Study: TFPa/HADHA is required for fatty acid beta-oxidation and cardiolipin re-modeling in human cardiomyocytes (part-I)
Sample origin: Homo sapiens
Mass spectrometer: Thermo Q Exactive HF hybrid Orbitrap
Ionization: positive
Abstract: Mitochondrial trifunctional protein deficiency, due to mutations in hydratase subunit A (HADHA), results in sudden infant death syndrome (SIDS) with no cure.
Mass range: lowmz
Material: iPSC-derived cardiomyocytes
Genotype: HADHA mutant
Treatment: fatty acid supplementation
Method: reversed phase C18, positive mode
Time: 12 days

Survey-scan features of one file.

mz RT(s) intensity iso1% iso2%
229.1408 29 7.6e5 - -
358.2586 29 6.8e5 - -
131.1066 29 5.9e5 - -
282.1466 29 4.6e5 - -
350.2539 29 2.8e5 - -
487.2086 29 2.3e5 - -
183.0915 29 2.3e5 - -
154.1225 30 2.3e6 - -
431.2060 30 1.9e6 28 6
475.2434 30 1.3e6 - -
519.3059 30 9.3e5 32 -
578.2591 30 6.0e5 33 -
214.0989 30 4.1e5 - -
490.2547 30 3.5e5 35 93
352.0547 30 2.4e5 - -
489.2595 30 2.2e5 - -
330.0727 30 6.5e5 15 -
586.3119 30 5.1e5 38 -
518.3111 30 4.9e5 - -
532.3266 30 4.6e5 35 -
134.0447 30 3.2e5 - -
214.0773 31 7.4e5 - -
216.0944 31 4.4e5 - -
462.2486 31 3.7e5 27 -
259.1473 31 2.9e5 - -
170.0423 31 2.4e5 - -
455.1464 31 2.6e5 - -
316.2480 32 1.8e6 18 -
431.0945 32 1.8e6 27 -
391.2296 32 1.5e6 - -
359.2035 32 1.1e6 - -
384.2743 32 5.1e5 - -
664.1161 32 2.9e5 - -
228.1957 33 1.4e6 17 -
421.2403 33 5.4e5 - -
273.2535 33 3.9e5 18 -
152.0472 33 3.7e5 - -
150.0266 33 2.5e5 - -
250.1775 33 2.2e5 - -
324.2167 33 2.3e6 - -
474.2484 33 2.2e6 28 -
268.1936 33 1.4e6 8 -
446.2170 33 1.3e6 26 -
467.1465 33 1.0e6 28 7
451.1724 33 6.9e5 25 -
429.1905 33 5.5e5 25 -
245.1681 33 4.9e5 - -
290.0743 33 3.8e5 - -
473.2281 33 2.7e5 40 -
183.1491 33 2.5e5 - -
163.0752 33 2.2e5 - -
435.1667 33 2.2e5 - -
292.1751 34 5.2e5 14 -
340.2479 34 5.0e5 22 -
300.1443 34 4.8e5 - -
188.0547 34 2.8e5 - -
366.2636 34 2.5e5 - -
283.1804 34 2.4e5 - -
652.0526 34 2.2e5 - -
273.0908 34 1.2e6 20 -
368.2793 34 6.4e5 - -
345.2034 34 4.0e5 23 -
342.2637 35 9.8e5 24 -
178.0085 35 3.0e5 - -
305.2108 35 2.8e5 - -
214.0738 35 2.5e5 - -
404.2065 35 1.8e6 26 -
387.1799 35 1.4e6 25 -
214.1016 35 5.1e5 - -
159.0303 35 3.3e5 - -
160.0227 35 2.5e5 - -
214.0799 36 5.7e5 - -
386.2897 36 2.7e6 22 -
192.1382 36 4.0e5 10 -
281.1380 37 2.0e6 14 -
488.3001 37 1.5e6 31 -
511.2297 37 1.2e6 33 -
570.3170 37 5.4e5 41 -
135.0804 37 5.1e5 - -
474.2841 37 4.9e5 37 -
473.2644 37 4.3e5 - -
600.2620 37 3.4e5 - -
483.2487 37 3.2e5 - -
397.2008 37 3.1e5 - -
474.2606 37 2.9e5 - -
343.2952 37 2.8e5 - -
562.2641 37 2.5e5 - -
295.1176 37 2.4e5 - -
149.0233 37 2.6e6 - -
506.2744 37 2.2e6 28 -
534.3058 37 1.5e6 29 -
447.2565 37 3.9e5 - -
431.2058 37 3.6e5 - -
630.0707 37 3.1e5 - -
608.0881 37 2.8e5 - -
401.1954 38 7.1e5 - -
184.0732 38 3.2e5 - -
327.0081 38 2.3e5 - -
225.1959 38 2.3e6 14 -
158.1538 38 4.8e5 - -
